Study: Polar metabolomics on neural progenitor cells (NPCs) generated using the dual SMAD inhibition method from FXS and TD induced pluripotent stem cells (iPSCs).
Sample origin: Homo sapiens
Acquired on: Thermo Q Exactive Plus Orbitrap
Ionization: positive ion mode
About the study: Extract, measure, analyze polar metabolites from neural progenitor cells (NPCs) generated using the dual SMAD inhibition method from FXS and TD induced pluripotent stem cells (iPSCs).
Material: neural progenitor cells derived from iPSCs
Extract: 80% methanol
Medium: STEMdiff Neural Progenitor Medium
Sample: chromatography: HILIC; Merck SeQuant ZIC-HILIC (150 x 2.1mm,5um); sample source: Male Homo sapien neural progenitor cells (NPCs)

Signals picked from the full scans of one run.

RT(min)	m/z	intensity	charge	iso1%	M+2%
2.16	72.265	7.5e5	-	-	-
2.16	82.049	7.2e5	-	-	-
2.18	421.259	4.4e6	2	51	-
2.18	848.512	2.9e6	2	86	-
2.18	399.246	2.8e6	2	42	-
2.18	615.713	2.8e6	3	88	-
2.18	824.484	2.7e6	1	39	-
2.18	868.510	1.9e6	1	37	-
2.18	696.433	1.2e6	1	36	-
2.18	912.536	1.0e6	1	50	-
2.18	521.985	9.2e5	3	98	-
2.18	477.959	7.2e5	3	76	-
2.20	527.661	1.1e7	3	75	-
2.20	512.985	1.1e7	3	67	-
2.20	542.336	1.0e7	3	81	-
2.20	782.473	1.0e7	2	79	-
2.20	557.011	9.8e6	3	79	-
2.20	804.486	7.2e6	2	78	-
2.20	498.310	7.0e6	3	82	-
2.20	586.362	6.4e6	3	78	-
2.20	826.499	4.8e6	2	78	-
2.20	483.634	4.4e6	3	88	-
2.20	601.037	4.3e6	3	84	-
2.20	780.458	2.7e6	1	40	-
2.20	736.432	2.6e6	1	33	-
2.20	468.959	2.4e6	3	69	-
2.20	870.525	1.9e6	2	77	-
2.20	496.339	1.6e6	1	28	-
2.20	507.309	1.2e6	3	88	-
2.20	74.767	1.1e6	-	-	-
2.20	536.661	1.1e6	-	-	-
2.20	379.248	9.9e5	2	39	-
2.20	892.539	9.4e5	2	101	-
2.20	72.321	9.1e5	-	-	-
2.20	492.634	7.4e5	3	111	-
2.23	738.447	2.1e7	2	72	-
2.23	760.460	1.4e7	2	79	-
2.23	571.687	7.5e6	3	86	-
2.23	630.723	2.0e6	3	58	-
2.23	692.406	2.0e6	1	35	-
2.23	377.233	1.2e6	2	57	-
2.23	652.410	9.5e5	1	38	-
2.23	79.659	8.7e5	-	-	-
2.23	82.105	7.5e5	-	-	-
2.25	672.408	3.1e7	2	69	-
2.25	650.395	3.1e7	2	61	-
2.25	694.421	2.9e7	2	69	-
2.25	628.382	2.7e7	2	62	-
2.25	716.434	2.4e7	2	76	-
2.25	72.266	1.6e6	-	-	-
2.25	74.712	1.6e6	-	-	-
2.25	77.157	1.4e6	-	-	-
2.25	648.380	1.3e6	1	35	-
2.25	79.603	1.2e6	-	-	-
2.25	597.856	1.1e6	1	27	-
2.25	82.049	1.0e6	-	-	-
2.25	77.213	9.8e5	-	-	-
2.25	641.882	9.6e5	-	-	-
2.25	604.353	8.7e5	1	47	-
2.25	685.908	8.5e5	2	76	-
2.25	663.895	7.5e5	2	87	-
2.27	606.369	2.3e7	2	58	-
2.27	584.356	1.8e7	2	60	-
2.27	562.343	1.4e7	2	58	-
2.27	540.330	9.3e6	2	56	-
2.27	197.117	1.4e6	-	-	-
2.30	209.138	5.6e6	1	8	-
2.30	518.317	5.6e6	2	58	-
2.30	474.290	2.0e6	2	46	-
2.30	452.277	9.7e5	2	37	-
2.30	226.180	9.6e5	-	-	-
2.32	496.304	3.3e6	2	46	-
2.32	226.165	1.3e6	-	-	-
2.32	753.794	8.1e5	3	68	-
2.34	813.683	1.7e6	1	55	-
2.37	165.112	5.0e6	1	7	-
2.37	182.139	1.3e6	-	-	-
2.37	300.289	7.3e5	-	-	-
2.42	86.097	5.2e6	-	-	-
2.42	300.201	7.6e5	-	-	-
2.44	299.149	2.3e7	1	17	2
2.44	135.080	1.5e7	1	10	-
2.44	165.076	1.1e7	1	7	-
2.44	344.206	6.6e6	1	19	-
2.44	107.086	3.1e6	-	-	-
2.44	316.175	2.7e6	1	14	-
2.44	129.055	2.3e6	-	-	-
2.44	119.086	1.9e6	1	9	-
2.44	147.065	1.5e6	-	-	-
2.44	91.055	1.3e6	-	-	-
2.44	239.148	1.2e6	-	-	-
2.44	111.044	9.5e5	-	-	-
2.46	321.130	5.5e6	1	16	-
2.46	337.104	1.3e6	1	14	-
2.51	245.136	1.3e6	-	-	-
2.51	195.123	8.9e5	-	-	-
2.58	114.092	3.4e6	1	7	-
2.72	360.362	7.6e6	1	26	4
2.72	144.982	9.3e5	-	-	-
2.75	73.077	9.7e5	-	-	-
